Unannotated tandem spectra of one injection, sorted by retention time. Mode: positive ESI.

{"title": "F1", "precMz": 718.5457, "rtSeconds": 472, "mzs": [167.033,169.189,184.074,191.180,239.237,256.085,264.272,268.814,339.292,365.119,390.457,441.184,475.712,539.525,577.517,578.519,579.518,619.641,625.069,669.038,676.033,718.545], "intensities": [6,7,46,7,13,6,8,6,9,8,12,7,6,7,100,22,17,7,10,7,7,51]}

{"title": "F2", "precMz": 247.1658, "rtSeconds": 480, "mzs": [121.084,124.087,125.093,126.081,147.085,148.086,181.983,194.986,203.998,204.090,212.145,245.097], "intensities": [8,100,10,5,10,11,12,7,9,6,15,10]}

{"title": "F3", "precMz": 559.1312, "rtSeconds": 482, "mzs": [89.055,117.968,128.959,193.082,200.004,209.016,223.057,224.066,224.816,225.060,287.001,299.082,353.661,355.078,357.052,373.096,375.092,449.113,491.555,515.189,538.701,559.126], "intensities": [8,8,8,8,7,9,8,8,6,18,7,12,10,7,8,23,13,12,8,9,8,100]}

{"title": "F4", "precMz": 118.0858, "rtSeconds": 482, "mzs": [103.956,118.086], "intensities": [12,100]}

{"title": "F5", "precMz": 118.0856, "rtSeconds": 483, "mzs": [94.944,101.055,118.084], "intensities": [6,8,100]}

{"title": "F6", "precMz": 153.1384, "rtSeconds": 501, "mzs": [153.078,153.139,153.290], "intensities": [12,100,4]}

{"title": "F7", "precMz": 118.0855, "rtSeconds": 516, "mzs": [76.931,94.941,103.002,118.084], "intensities": [5,5,5,100]}

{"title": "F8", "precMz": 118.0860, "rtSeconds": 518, "mzs": [76.932,118.085], "intensities": [4,100]}

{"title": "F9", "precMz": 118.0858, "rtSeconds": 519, "mzs": [94.914,95.035,115.957,118.084], "intensities": [7,4,7,100]}

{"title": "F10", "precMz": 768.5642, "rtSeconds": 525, "mzs": [121.103,131.079,139.075,184.073,185.078,203.184,267.265,271.251,341.305,343.272,538.314,548.558,577.513,580.525,585.472,625.518,627.543,628.558,629.556,630.499,630.540,766.571], "intensities": [5,6,5,100,8,13,7,7,16,5,5,6,7,5,5,6,46,16,39,6,8,7]}

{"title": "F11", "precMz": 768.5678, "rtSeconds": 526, "mzs": [91.053,104.107,110.104,113.135,121.094,124.998,125.053,146.986,184.074,262.262,327.921,330.280,341.298,342.314,456.195,627.534,628.531,629.542,630.091,630.555,631.550,766.531], "intensities": [5,5,4,6,6,9,4,5,100,5,5,7,5,5,5,34,5,21,5,16,7,5]}

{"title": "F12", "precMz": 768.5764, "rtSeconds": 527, "mzs": [125.000,146.980,163.143,184.042,184.073,185.071,186.072,203.182,204.177,267.270,332.288,341.307,624.525,627.532,628.534,629.561,630.557,631.562,709.476,766.333,766.565,768.578], "intensities": [3,4,5,4,100,5,7,4,4,4,4,7,3,26,13,5,11,4,4,4,7,32]}

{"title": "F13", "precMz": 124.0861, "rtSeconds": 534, "mzs": [83.057,124.086], "intensities": [5,100]}

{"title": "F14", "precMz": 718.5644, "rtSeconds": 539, "mzs": [86.097,184.073,185.079,577.518,578.517,716.553,718.570], "intensities": [3,100,4,24,10,3,21]}

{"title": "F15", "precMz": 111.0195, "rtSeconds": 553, "mzs": [86.990,88.004,97.009,97.038,98.006,100.011,100.948,106.014,106.031,106.130,108.008,109.018], "intensities": [29,28,95,23,46,45,22,100,33,24,19,32]}

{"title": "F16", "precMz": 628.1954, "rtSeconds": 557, "mzs": [167.057,207.035,208.128,223.064,225.040,268.985,281.051,285.012,286.013,299.063,300.062,301.061,355.072,356.071,357.070,358.071,371.101,372.104,373.101,429.082,445.123,625.530], "intensities": [12,11,11,85,42,10,23,18,13,22,14,13,74,29,16,14,100,26,24,10,25,10]}

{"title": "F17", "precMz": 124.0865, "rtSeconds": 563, "mzs": [76.513,124.087], "intensities": [4,100]}

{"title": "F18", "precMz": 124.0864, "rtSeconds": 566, "mzs": [115.967,124.087], "intensities": [6,100]}

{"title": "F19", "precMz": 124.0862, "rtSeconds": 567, "mzs": [90.455,124.087], "intensities": [7,100]}

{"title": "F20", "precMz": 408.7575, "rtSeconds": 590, "mzs": [86.093,125.002,144.002,153.976,159.034,163.013,170.080,189.014,223.096,236.024,241.072,331.216,354.189,359.195,360.190,370.173,390.803,396.279,406.261,406.344,407.189,407.244], "intensities": [52,71,40,40,49,75,37,45,51,42,43,100,63,49,40,37,60,49,51,43,62,71]}

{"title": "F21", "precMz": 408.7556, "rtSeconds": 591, "mzs": [83.084,87.097,145.019,160.006,163.020,189.010,213.016,259.086,295.122,295.190,310.155,331.216,339.175,339.408,350.190,354.197,355.214,357.195,364.192,366.708,386.762,406.193], "intensities": [36,51,36,65,51,100,42,44,38,42,49,78,49,44,45,89,42,76,38,47,47,62]}

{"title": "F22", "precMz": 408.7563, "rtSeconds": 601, "mzs": [86.096,107.084,131.000,132.004,140.990,153.982,174.992,177.009,182.058,189.000,203.024,215.012,321.278,331.217,335.144,340.222,341.183,348.408,354.192,367.195,395.762,407.241], "intensities": [52,57,57,75,55,55,66,59,64,64,100,55,73,73,75,55,75,68,66,59,61,55]}

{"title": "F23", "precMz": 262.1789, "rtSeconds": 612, "mzs": [120.042,161.810,164.074,233.901,234.235,237.890,240.952,262.178], "intensities": [14,13,15,5,13,9,10,100]}

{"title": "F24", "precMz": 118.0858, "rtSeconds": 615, "mzs": [97.011,118.087], "intensities": [9,100]}

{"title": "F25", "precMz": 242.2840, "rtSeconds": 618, "mzs": [85.102,141.024,144.077,178.105,186.105,242.286], "intensities": [8,11,8,5,11,100]}

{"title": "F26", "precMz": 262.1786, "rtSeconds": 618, "mzs": [85.068,147.081,202.093,203.036,258.846,262.177], "intensities": [12,15,11,23,7,100]}

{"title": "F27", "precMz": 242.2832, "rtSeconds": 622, "mzs": [85.102,242.286], "intensities": [10,100]}

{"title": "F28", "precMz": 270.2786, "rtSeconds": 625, "mzs": [120.056,123.121,135.007,157.064,208.161,225.133,253.182,268.268], "intensities": [59,54,100,51,87,56,69,77]}

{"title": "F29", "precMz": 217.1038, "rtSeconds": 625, "mzs": [102.055,113.058,132.102,217.102], "intensities": [13,5,16,100]}

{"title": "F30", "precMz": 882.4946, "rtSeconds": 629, "mzs": [95.087,146.980,184.074,188.994,203.180,260.926,283.021,284.002,297.984,305.979,306.976,339.286,341.300,478.335,578.519,625.517,626.515,627.535,628.539,862.519,880.502,882.497], "intensities": [8,9,18,9,13,8,27,9,9,100,21,20,9,14,15,71,36,71,9,8,15,92]}

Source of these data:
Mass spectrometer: maXis
Study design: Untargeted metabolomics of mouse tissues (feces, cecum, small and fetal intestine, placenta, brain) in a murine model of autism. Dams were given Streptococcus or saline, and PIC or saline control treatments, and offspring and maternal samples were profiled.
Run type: blank
Title: CalTech murine model autism study
